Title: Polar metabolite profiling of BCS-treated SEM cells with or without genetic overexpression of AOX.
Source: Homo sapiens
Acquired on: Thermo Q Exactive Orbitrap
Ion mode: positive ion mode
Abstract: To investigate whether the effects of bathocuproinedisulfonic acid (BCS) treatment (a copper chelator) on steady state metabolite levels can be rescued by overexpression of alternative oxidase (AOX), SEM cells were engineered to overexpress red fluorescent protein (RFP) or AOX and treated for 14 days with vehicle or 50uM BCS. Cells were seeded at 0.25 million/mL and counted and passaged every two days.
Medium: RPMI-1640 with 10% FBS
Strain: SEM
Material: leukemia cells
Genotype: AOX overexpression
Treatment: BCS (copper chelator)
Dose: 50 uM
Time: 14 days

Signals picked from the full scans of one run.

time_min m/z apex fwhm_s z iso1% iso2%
10.13 128.034 5.0e4 9 - - -
10.13 175.071 4.9e4 15 - - -
10.13 156.102 4.4e4 400 - - -
10.13 141.066 4.1e4 10 - - -
10.13 178.107 3.8e4 70 - - -
10.16 113.107 3.7e5 482 - - -
10.16 174.039 3.3e5 17 - - -
10.16 224.076 2.0e5 24 - - -
10.16 234.108 1.2e5 13 - - -
10.16 212.043 8.7e4 9 - - -
10.16 256.029 7.7e4 21 - - -
10.16 178.070 7.3e4 17 - - -
10.16 433.037 7.3e4 14 - - -
10.16 365.103 7.0e4 27 - - -
10.16 256.175 6.8e4 437 - - -
10.16 642.028 6.1e4 12 - - -
10.16 233.076 5.7e4 20 - - -
10.16 323.107 5.6e4 17 - - -
10.16 320.107 5.0e4 8 - - -
10.16 294.226 4.7e4 55 - - -
10.16 146.044 4.6e4 15 - - -
10.16 215.016 3.3e4 12 - - -
10.18 348.068 1.1e5 20 - - -
10.18 315.057 1.1e5 12 - - -
10.18 414.058 8.6e4 15 - - -
10.18 134.117 7.4e4 48 - - -
10.18 156.029 7.0e4 15 - - -
10.18 337.030 6.5e4 17 - - -
10.18 228.071 6.4e4 10 - - -
10.18 374.039 5.8e4 11 - - -
10.18 87.104 5.5e4 27 - - -
10.18 380.166 5.0e4 88 - - -
10.18 225.071 3.8e4 15 - - -
10.18 249.000 3.6e4 12 - - -
10.18 441.016 3.3e4 14 - - -
10.21 104.070 4.6e5 114 - - -
10.21 191.066 3.0e5 18 - - -
10.21 144.065 2.5e5 12 - - -
10.21 186.062 2.4e5 12 - - -
10.21 405.007 1.9e5 11 - - -
10.21 230.065 1.8e5 17 - - -
10.21 625.109 1.2e5 12 - - -
10.21 260.052 1.2e5 9 - - -
10.21 284.196 1.1e5 42 - - -
10.21 451.048 7.0e4 11 - - -
10.21 965.090 5.2e4 9 - - -
10.21 125.038 3.9e4 123 - - -
10.21 457.302 3.7e4 124 - - -
10.23 141.040 1.6e5 14 - - -
10.23 446.092 1.4e5 20 - - -
10.23 422.034 1.3e5 12 - - -
10.23 168.065 1.2e5 14 - - -
10.23 298.077 1.0e5 11 - - -
10.23 206.065 8.4e4 32 - - -
10.23 255.064 8.4e4 11 - - -
10.23 208.044 7.6e4 18 - - -
10.23 115.050 5.9e4 18 - - -
10.23 350.070 4.5e4 35 - - -
10.23 308.089 4.1e4 55 - - -
10.23 158.081 4.0e4 222 - - -
10.23 158.093 3.2e4 15 - - -
10.26 652.048 1.4e5 14 1 25 -
10.26 615.148 1.4e5 11 1 30 -
10.26 324.057 1.2e5 11 - - -
10.26 360.112 1.0e5 20 - - -
10.26 646.039 7.5e4 11 - - -
10.26 126.055 6.6e4 18 - - -
10.26 426.988 5.5e4 9 - - -
10.26 236.998 5.0e4 30 - - -
10.26 159.157 4.3e4 26 - - -
10.26 270.982 3.8e4 8 - - -
10.26 179.106 3.6e4 17 - - -
10.26 136.105 3.2e4 14 - - -
10.28 340.026 4.5e5 33 1 14 -
10.28 365.067 2.0e5 24 - - -
10.28 255.008 1.5e5 29 - - -
10.28 322.016 7.9e4 30 - - -
10.31 174.998 6.7e4 27 - - -
10.31 156.987 4.8e4 21 - - -
10.31 193.158 3.7e4 366 - - -
10.31 368.262 3.6e4 449 - - -
10.34 88.112 3.1e5 105 - - -
10.34 757.080 2.1e5 12 1 27 -
10.34 241.031 1.8e5 12 - - -
10.34 227.183 5.6e4 253 - - -
10.34 251.040 4.8e4 9 - - -
10.34 231.061 4.3e4 9 - - -
10.34 381.041 3.8e4 12 - - -
10.34 112.075 3.4e4 17 - - -
10.34 126.091 3.3e4 34 - - -
10.34 223.063 3.3e4 23 - - -
10.36 278.086 3.8e5 6 - - -
10.36 324.091 2.9e5 6 - - -
10.36 321.091 2.4e5 14 - - -
10.36 249.107 2.2e5 5 - - -
10.36 277.102 2.2e5 5 - - -
10.36 275.086 1.8e5 11 - - -
10.36 288.070 1.1e5 5 - - -
10.36 232.081 9.4e4 8 - - -
10.36 235.092 8.8e4 18 - - -
10.36 295.112 8.8e4 5 - - -
10.36 303.081 7.3e4 11 - - -
10.36 257.076 7.3e4 11 - - -
10.36 185.092 6.7e4 14 - - -
10.36 167.081 6.3e4 27 - - -
10.36 187.071 6.2e4 12 - - -
10.36 368.080 5.1e4 9 - - -
10.36 322.075 5.1e4 11 - - -
10.36 271.027 5.0e4 9 - - -
10.36 352.319 3.9e4 194 - - -
10.36 147.091 3.7e4 183 - - -
10.36 164.091 3.4e4 44 - - -
10.39 231.010 3.2e5 11 - - -
10.39 187.180 8.0e4 297 - - -
10.39 239.127 7.8e4 510 - - -
10.39 347.165 6.1e4 11 - - -
10.39 414.075 5.4e4 8 - - -
10.39 262.150 3.7e4 8 - - -
10.39 344.226 3.1e4 15 - - -
10.41 209.003 1.5e5 12 - - -
10.41 277.138 5.3e4 6 - - -
10.44 164.103 1.6e5 9 - - -
10.44 274.974 4.8e4 8 - - -
10.44 204.134 4.4e4 12 - - -
10.44 597.998 4.1e4 21 - - -
10.44 722.503 3.4e4 15 - - -
10.44 71.084 3.3e4 112 - - -
10.46 349.052 1.6e5 12 - - -
10.46 252.992 7.0e4 14 - - -
10.46 371.034 4.5e4 8 - - -
10.46 181.008 4.3e4 12 - - -
10.46 165.051 3.8e4 18 - - -
10.49 232.140 1.2e5 15 - - -
10.49 137.046 8.7e4 11 - - -
10.49 268.103 3.5e4 11 - - -
10.51 221.076 2.0e5 14 - - -
10.51 142.026 1.8e5 17 - - -
10.51 129.138 1.3e5 18 - - -
10.51 262.102 9.6e4 32 - - -
10.51 164.008 7.2e4 11 - - -
10.51 664.453 3.5e4 18 - - -
10.51 220.003 3.1e4 6 - - -
10.54 221.003 6.0e4 14 - - -
10.57 89.107 1.0e5 29 - - -
10.57 243.964 4.5e4 8 - - -
10.57 403.303 3.3e4 18 - - -
10.59 157.080 4.8e4 38 - - -
10.59 221.138 4.4e4 460 - - -
10.62 245.112 7.5e4 11 - - -
10.62 184.080 7.0e4 14 - - -
10.62 307.025 5.6e4 12 - - -
10.62 402.031 4.8e4 14 - - -
10.62 409.110 4.5e4 6 - - -
10.64 335.072 2.9e5 11 - - -
10.64 281.029 2.6e5 11 - - -
10.64 248.087 1.6e5 12 - - -
10.64 314.073 1.1e5 12 - - -
10.64 475.093 1.0e5 11 - - -
10.64 244.066 9.2e4 15 - - -
10.64 357.054 8.7e4 11 - - -
10.64 164.084 8.0e4 37 - - -
10.64 319.159 7.4e4 9 - - -
10.64 250.050 7.2e4 29 - - -
10.64 110.071 6.2e4 53 - - -
10.64 385.001 6.2e4 11 - - -
10.64 337.030 4.8e4 12 - - -
10.64 297.002 4.7e4 8 - - -
10.64 219.026 4.6e4 8 - - -
10.64 260.043 4.5e4 12 - - -
10.64 246.000 3.7e4 11 - - -
10.64 263.087 3.5e4 21 - - -
10.64 264.046 3.4e4 9 - - -
10.67 234.076 3.1e5 23 - - -
10.67 232.042 3.1e5 15 - - -
10.67 290.145 2.0e5 11 - - -
10.67 283.018 1.5e5 12 - - -
10.67 214.032 1.5e5 15 - - -
10.67 230.026 1.4e5 12 - - -
10.67 243.026 1.2e5 12 - - -
10.67 383.114 1.1e5 9 - - -
10.67 261.120 1.0e5 17 - - -
10.67 391.100 9.6e4 9 - - -
10.67 184.081 9.5e4 15 - - -
10.67 338.075 9.0e4 9 - - -
10.67 233.026 7.9e4 12 - - -
10.67 184.066 7.7e4 9 - - -
10.67 365.008 6.4e4 12 - - -
10.67 868.129 6.3e4 9 - - -
10.67 347.056 6.1e4 25 - - -
10.67 387.068 4.9e4 9 - - -
10.67 386.144 4.8e4 6 - - -
10.67 263.041 4.2e4 14 - - -
10.67 324.091 3.8e4 9 - - -
10.67 383.101 3.7e4 6 - - -
10.67 263.053 3.4e4 11 - - -
10.67 342.101 3.4e4 29 - - -
10.67 301.069 3.3e4 9 - - -
10.67 127.050 3.2e4 72 - - -
10.69 301.015 9.6e4 12 - - -
10.69 285.093 8.1e4 20 - - -
